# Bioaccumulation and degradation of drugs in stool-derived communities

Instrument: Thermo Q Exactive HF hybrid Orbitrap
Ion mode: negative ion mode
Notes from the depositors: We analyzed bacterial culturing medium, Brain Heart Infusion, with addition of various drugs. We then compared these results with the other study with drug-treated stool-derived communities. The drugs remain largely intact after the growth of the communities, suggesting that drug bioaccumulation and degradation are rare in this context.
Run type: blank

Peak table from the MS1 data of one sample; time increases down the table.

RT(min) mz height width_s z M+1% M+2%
3.53 146.9978 2.1e4 8 - - -
3.54 147.9262 1.0e5 21 - - -
3.54 333.8386 3.3e4 4 - - -
3.54 145.9303 3.2e4 14 - - -
3.54 146.9867 2.6e4 3 - - -
3.54 406.8469 2.4e4 14 - - -
3.54 119.0242 2.1e4 3 - - -
3.55 140.9853 9.1e4 7 - - -
3.55 195.8547 2.6e4 3 - - -
3.55 330.9376 2.6e4 3 - - -
3.55 111.0079 6.9e4 6 - - -
3.55 273.9423 3.5e4 21 - - -
3.55 271.0213 3.2e4 6 - - -
3.55 101.9405 3.1e4 13 - - -
3.55 157.9306 3.0e4 13 - - -
3.55 302.8982 2.1e4 4 - - -
3.56 102.9328 2.8e4 18 - - -
3.56 198.8943 3.4e4 14 - - -
3.56 330.8994 2.8e4 2 - - -
3.56 250.1449 2.4e4 4 - - -
3.56 116.9504 8.0e4 9 - - -
3.56 322.8864 2.7e4 5 - - -
3.56 197.8076 2.5e4 3 - - -
3.57 215.9140 2.5e4 10 - - -
3.57 163.8967 1.2e5 17 - - -
3.57 171.9464 2.5e4 6 - - -
3.57 118.0290 2.3e4 3 - - -
3.57 121.9038 2.3e4 12 - - -
3.57 319.0021 2.2e4 3 - - -
3.57 352.9195 2.2e4 3 - - -
3.58 90.9868 9.4e4 7 - - -
3.58 116.9041 7.8e4 2 - - -
3.58 254.8527 2.9e4 16 - - -
3.58 86.0239 2.6e4 7 - - -
3.58 157.0693 2.5e4 8 - - -
3.58 174.9293 2.3e4 6 - - -
3.58 114.9332 2.0e5 22 - - -
3.58 172.9100 3.6e4 16 - - -
3.58 254.9264 2.4e4 5 - - -
3.58 333.0181 2.4e4 14 - - -
3.59 112.9893 7.0e4 7 - - -
3.59 124.9542 3.3e4 2 - - -
3.59 103.9362 3.2e4 9 - - -
3.59 148.9383 3.1e4 8 - - -
3.59 91.0062 3.0e4 3 - - -
3.59 173.1177 2.4e4 6 - - -
3.60 113.9254 1.1e5 14 - - -
3.60 115.9429 4.2e4 9 - - -
3.60 90.9992 2.4e4 2 - - -
3.60 147.9383 2.2e4 8 - - -
3.60 111.0079 7.3e4 10 - - -
3.60 147.0112 5.8e4 26 - - -
3.60 85.9456 2.5e4 12 - - -
3.60 159.0850 2.4e4 44 - - -
3.60 116.0684 2.3e4 5 - - -
3.61 143.0706 3.8e4 8 - - -
3.61 358.8415 2.8e4 14 - - -
3.61 119.0242 2.7e4 3 - - -
3.61 156.9749 2.3e4 5 - - -
3.62 214.8590 3.0e4 5 - - -
3.63 199.0972 2.6e4 8 - - -
3.63 210.9996 2.2e4 6 - - -
3.63 333.8384 2.8e4 10 - - -
3.63 292.8963 2.6e4 12 - - -
3.63 109.0399 2.3e4 4 - - -
3.63 226.9091 2.5e4 4 - - -
3.64 162.9131 2.4e4 4 - - -
3.64 171.1022 2.4e4 4 - - -
3.64 349.8673 2.5e4 3 - - -
3.64 178.9029 2.4e4 11 - - -
3.64 210.9160 2.2e4 8 - - -
3.64 137.8911 2.1e4 4 - - -
3.65 270.9605 2.5e4 2 - - -
3.65 115.8973 3.6e4 4 - - -
3.65 307.0026 3.3e4 2 - - -
3.65 190.9706 3.2e4 10 - - -
3.65 163.0142 2.5e4 4 - - -
3.65 330.8990 2.4e4 7 - - -
3.65 146.0241 2.4e4 8 - - -
3.66 140.9853 1.1e5 5 - - -
3.66 176.8837 2.8e4 8 - - -
3.66 286.8414 2.4e4 7 - - -
3.66 215.9141 2.1e4 2 - - -
3.66 581.5266 3.8e4 9 - - -
3.66 174.8635 2.7e4 18 - - -
3.66 171.9463 2.1e4 1 - - -
3.67 91.0190 9.1e4 5 - - -
3.67 88.9871 7.6e4 26 - - -
3.67 61.9965 3.0e4 8 - - -
3.67 235.9084 2.5e4 4 - - -
3.67 305.2157 2.3e4 4 - - -
3.67 335.0337 2.3e4 6 - - -
3.68 157.0693 2.3e4 3 - - -
3.68 190.9691 2.2e4 1 - - -
3.68 112.9893 6.0e4 5 - - -
3.69 216.9281 2.4e4 12 - - -
3.69 194.9461 2.2e4 3 - - -
3.70 124.9542 2.7e4 4 - - -
3.70 142.9808 2.4e4 3 - - -
3.70 626.5481 3.2e4 7 - - -
3.70 307.9348 2.1e4 27 - - -
3.71 136.8623 2.3e4 5 - - -
3.71 135.0444 2.3e4 11 - - -
3.71 349.0128 2.1e4 3 - - -
3.72 98.9059 2.7e4 2 - - -
3.72 307.0024 2.5e4 3 - - -
3.72 254.9265 2.5e4 6 - - -
3.72 211.9142 2.4e4 2 - - -
3.72 140.9853 1.1e5 1 - - -
3.72 303.8961 2.4e4 5 - - -
3.72 187.8883 2.2e4 5 - - -
3.73 315.0275 2.5e4 10 - - -
3.73 199.8863 2.2e4 5 - - -
3.74 140.9853 1.1e5 2 - - -
3.74 90.9989 2.6e4 7 - - -
3.74 262.0020 2.7e4 13 - - -
3.74 269.0056 2.4e4 4 - - -
3.75 339.2001 2.6e4 3 - - -
3.75 97.9304 2.6e4 3 - - -
3.75 103.0028 2.3e4 7 - - -
3.76 112.9636 1.9e5 5 - - -
3.76 90.9875 9.2e4 3 - - -
3.76 383.0150 2.3e4 3 - - -
3.76 209.0039 5.4e4 11 - - -
3.76 102.9328 2.5e4 3 - - -
3.76 147.0444 2.3e4 3 - - -
3.77 92.0245 2.3e4 4 - - -
3.77 299.9192 1.9e5 23 - - -
3.78 119.9462 1.4e5 14 - - -
3.78 244.9855 2.3e4 8 - - -
3.78 135.9702 7.3e4 9 - - -
